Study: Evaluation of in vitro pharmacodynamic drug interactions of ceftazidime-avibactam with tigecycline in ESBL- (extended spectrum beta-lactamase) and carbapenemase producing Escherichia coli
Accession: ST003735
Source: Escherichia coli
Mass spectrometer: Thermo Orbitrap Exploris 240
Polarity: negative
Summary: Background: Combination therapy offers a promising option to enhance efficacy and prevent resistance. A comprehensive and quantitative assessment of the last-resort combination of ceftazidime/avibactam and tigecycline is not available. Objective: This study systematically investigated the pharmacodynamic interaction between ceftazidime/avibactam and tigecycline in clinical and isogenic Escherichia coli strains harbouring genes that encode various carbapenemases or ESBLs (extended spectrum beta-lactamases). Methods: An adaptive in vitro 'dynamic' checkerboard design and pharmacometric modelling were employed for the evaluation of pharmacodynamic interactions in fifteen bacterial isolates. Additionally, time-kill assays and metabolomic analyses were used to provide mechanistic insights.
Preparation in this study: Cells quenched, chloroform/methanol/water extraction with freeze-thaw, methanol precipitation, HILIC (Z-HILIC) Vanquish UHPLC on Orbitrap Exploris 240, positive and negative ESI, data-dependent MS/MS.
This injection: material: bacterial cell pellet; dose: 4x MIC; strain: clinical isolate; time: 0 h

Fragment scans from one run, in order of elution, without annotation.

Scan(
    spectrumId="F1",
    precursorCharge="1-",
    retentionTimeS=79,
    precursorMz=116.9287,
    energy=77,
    masses=[116.929,99.926,90.010,73.030],
    heights=[100,36,4,1]
)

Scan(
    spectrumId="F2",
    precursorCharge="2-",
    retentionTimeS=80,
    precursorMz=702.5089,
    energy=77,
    masses=[267.233,255.233,281.248,253.217,702.508,452.278,282.252,196.038],
    heights=[100,40,9,5,4,4,3,2]
)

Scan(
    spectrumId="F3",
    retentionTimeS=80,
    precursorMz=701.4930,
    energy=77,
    masses=[281.249,255.233,78.959,253.217,152.996,282.252,267.233,254.221,256.237,268.238,283.261,391.226,96.970],
    heights=[100,80,39,39,29,26,16,14,12,5,4,3,2]
)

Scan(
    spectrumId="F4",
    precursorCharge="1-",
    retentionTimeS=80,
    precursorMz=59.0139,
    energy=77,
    masses=[59.014,48.496],
    heights=[100,42]
)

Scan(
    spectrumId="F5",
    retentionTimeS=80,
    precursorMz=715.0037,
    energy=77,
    masses=[253.218,281.249,78.959,254.221,282.252,255.233,140.012,196.038,279.233,152.996,267.233],
    heights=[100,69,26,13,13,8,6,4,3,3,3]
)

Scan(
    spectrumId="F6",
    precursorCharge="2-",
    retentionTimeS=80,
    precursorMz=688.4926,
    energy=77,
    masses=[253.217,255.233,281.249,688.492,452.278,196.038],
    heights=[100,38,5,3,3,2]
)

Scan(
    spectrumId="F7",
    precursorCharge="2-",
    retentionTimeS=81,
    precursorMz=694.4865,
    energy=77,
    masses=[255.233,281.249,267.233,227.202,253.217,152.996,228.205,256.236,282.252,269.248,391.225,254.221,268.237,295.264,241.218,255.267,154.000,290.378,381.866,1071.033,171.005],
    heights=[100,72,43,41,34,33,25,22,12,10,7,7,7,7,7,4,3,2,2,2,2]
)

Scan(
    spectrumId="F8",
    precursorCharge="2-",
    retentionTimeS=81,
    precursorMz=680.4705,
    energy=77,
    masses=[255.233,253.217,267.233,152.996,281.248,241.218,254.221,256.237,227.202,391.226,269.249,525.691,636.978,529.610],
    heights=[100,92,55,34,20,16,12,7,6,6,5,4,4,3]
)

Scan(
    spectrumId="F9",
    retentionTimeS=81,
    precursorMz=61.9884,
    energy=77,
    masses=[61.988,45.994],
    heights=[100,6]
)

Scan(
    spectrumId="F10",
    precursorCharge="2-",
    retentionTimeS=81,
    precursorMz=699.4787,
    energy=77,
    masses=[281.249,253.217,152.996,255.232,254.221,282.253,267.233,279.233,417.242,281.288,265.973,233.968],
    heights=[100,100,22,9,6,5,5,5,4,4,3,3]
)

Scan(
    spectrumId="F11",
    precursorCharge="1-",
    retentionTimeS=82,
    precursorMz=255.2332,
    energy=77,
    masses=[255.233,237.222],
    heights=[100,1]
)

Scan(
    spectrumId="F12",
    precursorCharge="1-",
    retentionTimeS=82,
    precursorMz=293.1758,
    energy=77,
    masses=[221.155,220.147,236.106,193.160,293.179,96.960,192.116,274.881,136.090,249.186,79.958,71.014,218.093,214.917],
    heights=[100,55,52,36,22,19,17,14,13,11,6,6,3,2]
)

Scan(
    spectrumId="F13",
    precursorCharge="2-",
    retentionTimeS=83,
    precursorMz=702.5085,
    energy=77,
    masses=[267.233,255.233,281.248,253.217,702.508,452.278,282.252,196.038],
    heights=[100,39,8,5,4,4,3,3]
)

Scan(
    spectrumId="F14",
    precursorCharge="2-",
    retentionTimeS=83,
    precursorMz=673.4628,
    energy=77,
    masses=[253.217,255.233,152.996,281.248,254.221,227.201,391.227,256.237,253.183,282.251],
    heights=[100,90,29,22,14,13,6,5,3,3]
)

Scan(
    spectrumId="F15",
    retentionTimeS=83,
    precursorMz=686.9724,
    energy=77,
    masses=[253.217,255.233,281.249,78.959,254.221,152.996,282.252,140.012,256.236],
    heights=[100,25,22,21,11,10,3,3,2]
)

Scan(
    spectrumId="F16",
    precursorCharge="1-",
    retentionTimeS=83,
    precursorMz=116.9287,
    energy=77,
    masses=[116.929,99.926,90.010,73.029],
    heights=[100,37,2,1]
)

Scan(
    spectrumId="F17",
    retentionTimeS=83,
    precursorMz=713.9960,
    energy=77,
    masses=[253.217,281.249,78.959,140.012,255.233,152.996,279.233,282.252,196.038,267.234],
    heights=[100,75,23,6,5,5,4,3,3,3]
)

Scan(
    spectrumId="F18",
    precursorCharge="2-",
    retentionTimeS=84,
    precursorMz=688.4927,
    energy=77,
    masses=[253.217,255.233,281.249,452.279,688.493,196.038],
    heights=[100,38,6,4,3,2]
)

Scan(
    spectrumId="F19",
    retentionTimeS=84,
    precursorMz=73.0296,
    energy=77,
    masses=[73.030,72.993],
    heights=[100,2]
)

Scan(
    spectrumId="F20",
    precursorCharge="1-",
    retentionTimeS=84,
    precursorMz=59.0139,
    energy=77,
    masses=[59.014],
    heights=[100]
)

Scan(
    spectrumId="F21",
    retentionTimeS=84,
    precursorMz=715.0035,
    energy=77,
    masses=[253.217,281.249,78.959,254.221,282.252,255.233,140.012,196.038,152.996,279.233,267.233],
    heights=[100,75,25,13,12,8,7,4,4,4,3]
)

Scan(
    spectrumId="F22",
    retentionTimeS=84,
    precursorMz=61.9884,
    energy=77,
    masses=[61.988,45.994],
    heights=[100,7]
)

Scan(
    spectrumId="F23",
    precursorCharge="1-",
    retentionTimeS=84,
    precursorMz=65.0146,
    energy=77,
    masses=[65.015,64.007],
    heights=[100,3]
)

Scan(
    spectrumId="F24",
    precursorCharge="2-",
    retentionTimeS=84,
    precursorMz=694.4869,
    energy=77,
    masses=[255.233,281.249,227.201,267.233,253.217,152.996,228.205,256.237,282.252,269.249,241.217,268.236,254.221,295.265,391.227,255.267,417.241,171.007,762.586,223.428,467.798],
    heights=[100,67,40,37,35,32,27,25,11,8,8,7,6,6,6,4,2,2,2,2,2]
)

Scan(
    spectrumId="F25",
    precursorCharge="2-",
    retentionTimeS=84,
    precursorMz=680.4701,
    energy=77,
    masses=[255.233,253.217,267.233,152.996,281.249,241.218,254.221,227.201,391.226,256.237,269.249,255.267,268.238,977.781,1002.990,410.222,216.719],
    heights=[100,77,48,30,30,17,10,8,7,6,5,5,4,4,3,3,3]
)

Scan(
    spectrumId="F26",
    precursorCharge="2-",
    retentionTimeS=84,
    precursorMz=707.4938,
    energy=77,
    masses=[281.249,255.233,267.233,253.218,241.218,152.996,295.265,282.253,269.248,254.220,391.225,268.236,256.237,843.395,248.332,280.524,596.631],
    heights=[100,47,36,30,27,24,11,8,5,5,4,4,4,3,3,3,3]
)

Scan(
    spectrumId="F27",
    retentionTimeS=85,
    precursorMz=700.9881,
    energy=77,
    masses=[281.249,253.218,255.233,78.959,152.996,282.252,267.233,254.221,256.237,417.241,96.969,391.224],
    heights=[100,62,61,36,28,18,15,10,7,2,2,2]
)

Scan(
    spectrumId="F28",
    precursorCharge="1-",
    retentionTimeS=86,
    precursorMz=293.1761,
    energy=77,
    masses=[221.155,236.106,220.147,71.014,192.116,193.160,293.177],
    heights=[100,68,50,7,6,3,3]
)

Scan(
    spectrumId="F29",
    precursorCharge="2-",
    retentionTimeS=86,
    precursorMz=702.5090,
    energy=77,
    masses=[267.233,255.233,281.248,253.218,702.509,196.038,452.279,282.252,256.236],
    heights=[100,41,9,5,3,3,3,3,2]
)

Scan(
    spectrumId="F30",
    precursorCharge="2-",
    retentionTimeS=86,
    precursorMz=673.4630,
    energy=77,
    masses=[253.217,255.233,152.996,281.249,254.221,227.201,256.236,391.223,282.252,253.183,253.252,267.233],
    heights=[100,91,24,23,14,12,7,6,3,3,3,2]
)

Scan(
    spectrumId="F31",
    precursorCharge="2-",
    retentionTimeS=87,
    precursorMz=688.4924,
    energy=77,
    masses=[253.217,255.233,281.249,688.493,452.278,196.038,227.202],
    heights=[100,39,6,4,4,2,2]
)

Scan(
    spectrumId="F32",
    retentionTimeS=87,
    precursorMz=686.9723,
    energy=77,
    masses=[253.217,255.233,281.249,78.959,254.221,152.996,282.253,140.012,256.237],
    heights=[100,25,23,16,11,9,3,3,2]
)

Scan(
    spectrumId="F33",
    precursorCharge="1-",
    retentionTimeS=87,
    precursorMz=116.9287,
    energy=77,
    masses=[116.929,99.926,90.010,73.030],
    heights=[100,37,1,1]
)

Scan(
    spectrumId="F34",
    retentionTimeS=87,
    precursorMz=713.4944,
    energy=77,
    masses=[281.249,253.218,78.959,152.996,282.251,254.222,255.235,279.232,281.289,278.222,417.245,281.308],
    heights=[100,53,24,16,9,6,4,3,3,3,2,2]
)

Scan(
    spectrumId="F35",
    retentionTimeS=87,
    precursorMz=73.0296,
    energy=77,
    masses=[73.030,72.993],
    heights=[100,1]
)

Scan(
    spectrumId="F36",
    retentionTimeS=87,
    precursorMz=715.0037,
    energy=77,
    masses=[253.217,281.249,78.959,254.221,282.252,255.233,140.012,152.996,196.038,279.233,267.233],
    heights=[100,74,26,12,11,8,7,4,4,4,3]
)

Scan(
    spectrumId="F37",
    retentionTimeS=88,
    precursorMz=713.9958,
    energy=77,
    masses=[253.217,281.249,78.959,140.012,255.233,152.996,279.233,196.038,267.233,282.252],
    heights=[100,74,25,6,4,4,4,3,3,3]
)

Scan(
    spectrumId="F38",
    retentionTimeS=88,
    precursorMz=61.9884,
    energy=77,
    masses=[61.988,45.994],
    heights=[100,7]
)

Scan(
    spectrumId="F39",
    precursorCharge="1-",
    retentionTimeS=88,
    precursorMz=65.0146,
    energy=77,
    masses=[65.015,64.007],
    heights=[100,3]
)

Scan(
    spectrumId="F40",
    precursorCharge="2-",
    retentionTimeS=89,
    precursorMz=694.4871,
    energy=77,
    masses=[255.233,227.202,281.249,228.205,267.233,253.217,152.996,256.237,694.480,269.249,282.252,254.221,295.265,268.237,241.217,391.224,171.007,228.232,966.570,255.182,154.000,281.288],
    heights=[100,62,47,43,32,32,31,30,14,8,7,7,5,5,5,5,3,3,2,2,2,2]
)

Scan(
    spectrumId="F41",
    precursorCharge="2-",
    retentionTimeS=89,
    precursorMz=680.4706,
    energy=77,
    masses=[255.233,253.217,267.233,152.996,281.248,241.215,254.220,268.237,391.227,256.237,227.201,269.249,282.252,294.364],
    heights=[100,85,51,32,23,18,9,7,7,7,6,4,4,3]
)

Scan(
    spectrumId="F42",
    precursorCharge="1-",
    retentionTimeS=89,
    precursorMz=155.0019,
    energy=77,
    masses=[79.109],
    heights=[100]
)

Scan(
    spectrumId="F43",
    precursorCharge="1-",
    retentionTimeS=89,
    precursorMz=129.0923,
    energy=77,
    masses=[129.092,47.055],
    heights=[100,1]
)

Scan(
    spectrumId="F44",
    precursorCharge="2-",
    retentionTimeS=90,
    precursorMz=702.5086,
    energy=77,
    masses=[267.233,255.233,281.249,253.217,702.509,196.038,452.278,282.252,256.236],
    heights=[100,39,8,5,3,3,3,2,2]
)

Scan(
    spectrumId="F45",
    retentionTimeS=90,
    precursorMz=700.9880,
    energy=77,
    masses=[281.249,253.218,255.233,78.959,152.996,267.233,282.252,254.221,256.236],
    heights=[100,61,59,37,22,16,16,9,6]
)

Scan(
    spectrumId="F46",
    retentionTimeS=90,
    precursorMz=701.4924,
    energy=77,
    masses=[281.249,255.233,78.959,253.218,152.996,282.252,267.233,256.237,254.221,283.261,268.237,391.226,96.970],
    heights=[100,76,36,33,26,26,17,12,12,4,4,3,2]
)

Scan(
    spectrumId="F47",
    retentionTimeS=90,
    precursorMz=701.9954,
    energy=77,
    masses=[267.233,255.233,281.249,78.959,253.217,152.996,282.252,256.237,140.012,254.221,196.038,269.248],
    heights=[100,62,34,27,9,9,8,6,5,4,3,2]
)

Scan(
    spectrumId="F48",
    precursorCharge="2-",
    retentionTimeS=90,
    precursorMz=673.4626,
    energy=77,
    masses=[253.217,255.233,152.996,281.248,227.202,254.221,391.226,256.237,282.254,253.183],
    heights=[100,88,28,19,15,12,7,6,3,2]
)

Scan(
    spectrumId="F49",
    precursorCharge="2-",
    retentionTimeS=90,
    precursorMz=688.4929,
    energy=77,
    masses=[253.217,255.233,281.249,452.278,688.492,196.038],
    heights=[100,39,5,3,3,2]
)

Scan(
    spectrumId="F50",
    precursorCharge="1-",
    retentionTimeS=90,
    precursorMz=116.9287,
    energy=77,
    masses=[116.929,99.926,90.010,73.029],
    heights=[100,36,9,1]
)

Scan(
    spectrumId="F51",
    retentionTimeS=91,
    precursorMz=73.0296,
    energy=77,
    masses=[73.030,72.993],
    heights=[100,2]
)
